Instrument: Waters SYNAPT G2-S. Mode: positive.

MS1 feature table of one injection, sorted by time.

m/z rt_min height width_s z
258.279 22.28 3.4e2 7 -
158.997 22.28 2.7e2 2 -
551.385 22.29 3.4e2 1 2
452.321 22.29 3.4e2 4 -
450.823 22.29 3.3e2 2 -
930.126 22.29 2.3e2 3 -
889.148 22.29 2.5e2 1 -
478.275 22.29 2.3e2 2 -
868.137 22.29 4.5e2 3 -
426.075 22.29 3.7e2 2 -
614.484 22.29 3.3e2 3 1
410.287 22.29 3.2e2 2 -
503.324 22.29 2.6e2 3 -
464.252 22.29 2.3e2 2 -
367.929 22.30 2.7e2 2 -
894.128 22.30 4.6e2 8 -
588.380 22.30 4.5e2 7 -
346.312 22.30 4.5e2 9 -
425.303 22.30 3.0e2 1 -
475.249 22.30 2.3e2 3 -
851.168 22.30 4.4e2 3 -
551.390 22.30 4.0e2 2 -
136.062 22.30 2.9e2 1 -
382.287 22.30 2.8e2 1 -
230.249 22.30 2.6e2 3 -
388.252 22.31 2.9e2 2 -
479.266 22.31 2.4e2 2 -
270.316 22.31 2.3e2 4 -
279.094 22.31 4.2e2 5 -
824.154 22.31 3.2e2 5 -
888.153 22.31 2.4e2 1 -
549.330 22.31 4.6e2 2 -
474.326 22.31 3.2e2 6 -
526.426 22.31 3.1e2 2 -
428.035 22.31 2.3e2 4 -
294.220 22.32 4.1e2 2 -
433.261 22.32 3.1e2 2 1
544.305 22.32 3.0e2 3 -
317.198 22.32 4.5e2 2 2
395.765 22.32 3.9e2 6 2
485.280 22.32 3.1e2 3 -
526.431 22.33 3.5e2 2 -
868.150 22.33 2.7e2 2 -
258.282 22.33 2.3e2 4 -
924.117 22.34 2.6e2 5 -
530.383 22.34 2.4e2 2 -
895.130 22.34 2.3e2 1 -
888.180 22.34 3.6e2 2 -
908.162 22.34 2.4e2 3 -
909.150 22.34 3.4e2 5 -
372.756 22.35 3.6e2 3 -
426.077 22.35 2.4e2 2 -
551.887 22.35 3.2e2 4 -
347.315 22.35 2.4e2 3 -
374.255 22.36 3.7e2 2 -
854.185 22.36 3.0e2 6 -
549.332 22.36 2.6e2 5 -
868.123 22.36 2.3e2 3 -
633.396 22.36 3.1e2 2 -
768.123 22.37 3.9e2 4 -
451.321 22.37 3.4e2 6 -
562.316 22.37 2.5e2 3 -
530.379 22.37 2.4e2 3 -
544.380 22.37 4.3e2 3 2
332.230 22.37 2.8e2 2 -
614.488 22.37 2.6e2 4 -
369.287 22.38 2.7e2 5 -
294.220 22.39 3.2e2 11 -
462.565 22.39 2.6e2 3 -
407.219 22.39 3.8e2 1 -
240.236 22.39 2.6e2 1 -
519.321 22.39 4.3e2 2 -
329.320 22.39 2.6e2 2 -
304.300 22.40 2.4e2 5 -
910.109 22.40 2.3e2 1 -
268.299 22.41 3.7e2 2 -
526.439 22.41 2.9e2 3 -
301.285 22.42 3.1e2 4 -
355.249 22.42 2.6e2 3 -
462.559 22.42 3.6e2 3 -
851.162 22.42 2.6e2 4 -
336.346 22.42 2.4e2 5 -
517.308 22.42 2.3e2 2 -
824.146 22.42 3.6e2 6 -
395.763 22.42 3.4e2 4 -
317.200 22.42 3.3e2 4 -
507.323 22.43 3.7e2 5 -
445.568 22.43 3.0e2 1 -
258.278 22.43 2.9e2 2 -
240.233 22.43 3.1e2 1 -
888.180 22.43 2.9e2 2 -
158.013 22.43 2.4e2 3 -
852.148 22.43 2.5e2 1 -
868.139 22.44 3.5e2 6 -
550.318 22.44 3.3e2 1 -
544.305 22.44 3.2e2 3 -
158.998 22.44 2.4e2 1 -
140.003 22.44 4.0e2 3 -
372.757 22.44 3.6e2 7 -
894.138 22.44 3.3e2 4 -
519.321 22.45 3.8e2 5 -
281.053 22.45 3.0e2 9 -
528.882 22.45 3.0e2 3 -
824.158 22.45 2.5e2 3 -
908.156 22.45 3.8e2 3 -
474.328 22.47 2.5e2 5 -
170.129 22.48 3.9e2 5 -
550.310 22.48 2.6e2 3 -
332.228 22.48 3.2e2 4 -
588.384 22.49 3.2e2 1 -
467.124 22.49 2.7e2 5 -
490.412 22.49 4.6e2 2 -
371.105 22.50 3.6e2 2 -
633.383 22.50 2.9e2 1 -
317.699 22.50 2.5e2 5 -
129.103 22.50 2.3e2 5 -
874.150 22.50 4.4e2 4 -
550.319 22.50 3.6e2 1 -
388.253 22.50 2.6e2 2 -
564.334 22.51 2.8e2 2 -
450.347 22.51 4.0e2 1 -
333.340 22.51 2.8e2 2 -
472.284 22.51 2.5e2 1 -
853.172 22.52 4.0e2 2 -
868.144 22.52 2.9e2 1 -
839.165 22.52 4.4e2 2 -
645.533 22.52 2.4e2 4 -
317.198 22.53 3.8e2 6 -
258.280 22.53 3.8e2 3 -
888.169 22.53 3.3e2 3 -
482.407 22.53 2.7e2 4 -
887.180 22.53 3.3e2 5 -
810.138 22.53 2.5e2 3 -
434.232 22.54 2.5e2 1 -
452.321 22.54 2.7e2 2 -
507.320 22.55 3.8e2 3 -
281.051 22.56 2.7e2 5 -
111.092 22.56 4.1e2 3 -
839.174 22.56 3.2e2 2 -
418.238 22.56 2.7e2 4 -
464.251 22.57 3.3e2 2 -
519.328 22.57 3.1e2 4 -
549.331 22.57 3.3e2 2 -
240.234 22.57 3.1e2 6 -
473.329 22.58 4.4e2 5 -
450.820 22.58 3.4e2 5 -
408.225 22.58 2.7e2 2 -
147.012 22.58 2.4e2 1 -
912.152 22.59 2.8e2 1 -
482.405 22.59 2.5e2 5 -
467.122 22.59 3.2e2 1 -
434.247 22.59 2.7e2 2 -
279.096 22.59 3.5e2 3 -
333.338 22.59 3.1e2 2 -
908.141 22.60 2.5e2 2 1
513.242 22.60 4.0e2 3 -
768.124 22.60 3.1e2 2 -
294.693 22.60 2.7e2 2 -
382.288 22.61 3.1e2 1 -
526.435 22.61 2.8e2 3 -
309.329 22.62 3.8e2 5 -
874.152 22.62 3.0e2 1 -
507.325 22.62 3.0e2 7 1
336.347 22.62 2.6e2 2 -
490.411 22.63 3.1e2 4 -
887.156 22.63 2.6e2 1 -
411.296 22.63 2.4e2 2 -
473.822 22.63 3.1e2 2 2
451.321 22.63 2.8e2 3 -
333.333 22.63 2.3e2 1 -
395.763 22.63 2.7e2 1 -
317.199 22.63 2.6e2 3 -
479.267 22.63 2.4e2 7 -
170.132 22.63 2.4e2 2 -
551.389 22.64 2.7e2 5 -
335.341 22.64 4.3e2 1 -
874.165 22.65 3.0e2 2 -
258.280 22.65 2.7e2 1 -
912.165 22.65 2.5e2 6 1
633.384 22.65 3.7e2 1 1
129.103 22.65 3.1e2 1 -
868.143 22.65 2.3e2 2 -
894.130 22.66 2.5e2 4 -
562.317 22.66 2.3e2 5 -
433.256 22.66 4.3e2 11 -
851.165 22.66 2.5e2 9 -
450.818 22.67 3.5e2 4 -
382.291 22.67 2.8e2 1 -
294.220 22.67 2.7e2 5 -
588.382 22.67 2.7e2 4 -
526.438 22.67 2.5e2 6 -
768.120 22.68 2.9e2 3 -
279.095 22.68 4.0e2 7 -
912.164 22.71 2.6e2 4 -
333.336 22.71 2.6e2 5 -
395.763 22.71 2.3e2 4 -
475.247 22.71 2.3e2 5 -
836.161 22.72 2.7e2 3 -
466.317 22.72 2.7e2 3 -
507.319 22.72 2.3e2 7 1
